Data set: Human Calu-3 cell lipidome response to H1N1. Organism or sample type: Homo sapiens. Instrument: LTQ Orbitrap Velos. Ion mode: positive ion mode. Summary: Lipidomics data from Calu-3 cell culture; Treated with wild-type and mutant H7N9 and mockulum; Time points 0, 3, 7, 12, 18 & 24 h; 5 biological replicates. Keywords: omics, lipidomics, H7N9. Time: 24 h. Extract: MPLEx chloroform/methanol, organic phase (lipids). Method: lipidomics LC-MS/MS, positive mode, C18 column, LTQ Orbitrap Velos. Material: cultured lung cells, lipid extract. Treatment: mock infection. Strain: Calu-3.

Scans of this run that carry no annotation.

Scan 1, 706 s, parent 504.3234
m/z  intensity
173.877  216
229.890  233
319.105  423
320.114  363
343.683  217
353.962  226
367.237  241
375.172  3706
376.175  9999
401.895  220
431.237  950
432.237  7441
470.257  228
487.294  258
488.300  2278
504.320  422

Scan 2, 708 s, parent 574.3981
m/z  intensity
380.361  482
388.286  229
389.291  1539
393.321  265
418.221  341
421.852  431
426.246  316
431.306  1902
442.988  273
457.167  341
468.102  350
487.336  9999
500.321  772
502.490  468
511.497  619
514.367  1294
516.244  407
518.303  387
527.370  229
530.599  886
533.316  465
538.469  259
539.387  1028
556.321  5087
557.322  5019
558.834  342
565.047  820
565.994  406

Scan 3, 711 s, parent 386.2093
m/z  intensity
174.974  430
178.136  1153
284.091  608
304.346  514
309.745  538
313.209  1191
325.331  414
332.847  1225
368.287  1169
369.195  9999
377.232  915
382.176  385

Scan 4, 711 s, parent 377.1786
m/z  intensity
119.085  156
263.046  301
264.050  1047
265.052  1368
319.109  177
320.113  2685
321.115  7465
377.178  9999

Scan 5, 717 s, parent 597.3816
m/z  intensity
148.936  825
202.892  678
325.124  1010
341.037  2295
372.906  1352
380.349  726
386.839  1031
421.993  878
458.273  1163
484.291  991
523.329  1617
541.203  9999
543.228  1479
553.270  1705
561.528  1381
570.189  1357
579.184  1317
583.487  1122
585.055  659

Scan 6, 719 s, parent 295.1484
m/z  intensity
189.991  358
206.990  1251
217.137  9999
233.168  346
277.148  373
289.880  336

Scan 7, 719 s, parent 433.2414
m/z  intensity
98.984  9999
208.953  2250
210.950  2849
212.946  273
244.997  360
320.919  603
321.029  233
322.916  432
377.091  428
377.178  598

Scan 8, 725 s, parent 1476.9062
m/z  intensity
461.264  5158
566.978  5115
605.406  2850
761.587  2430
969.383  3631
990.298  2670
993.928  3640
1008.160  2797
1028.472  4806
1133.794  3341
1146.790  3613
1195.697  2210
1244.417  9094
1270.882  4601
1331.728  4400
1392.963  5112
1395.695  2840
1415.150  2477
1416.136  3437
1426.414  8491
1433.488  3685
1435.399  3381
1441.680  9999
1454.184  9759
1459.757  3687
1460.574  3231
1467.917  3246
1469.557  2343

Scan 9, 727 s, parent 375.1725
m/z  intensity
263.046  4689
319.109  9999
375.172  5639

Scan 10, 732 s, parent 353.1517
m/z  intensity
185.035  5505
230.978  3573
233.158  8392
273.007  2645
320.831  4477
325.401  7608
345.277  9999

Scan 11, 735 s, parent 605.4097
m/z  intensity
247.285  540
265.250  1584
267.332  439
323.177  251
341.287  212
369.116  322
443.331  250
509.577  220
531.453  729
542.138  273
545.417  950
546.457  1884
547.396  9999
548.070  280
549.473  340
550.542  356
561.221  247
562.381  1057
570.231  234
587.251  1104
588.421  833
591.431  226

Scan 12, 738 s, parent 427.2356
m/z  intensity
111.085  486
129.005  1521
141.125  405
185.060  436
213.142  348
253.232  245
266.900  219
269.206  9999
287.167  2610
291.330  266
314.211  200
315.165  201
317.678  223
353.190  203
365.443  368
367.188  203
383.095  482
399.248  224
409.177  1466
410.386  619
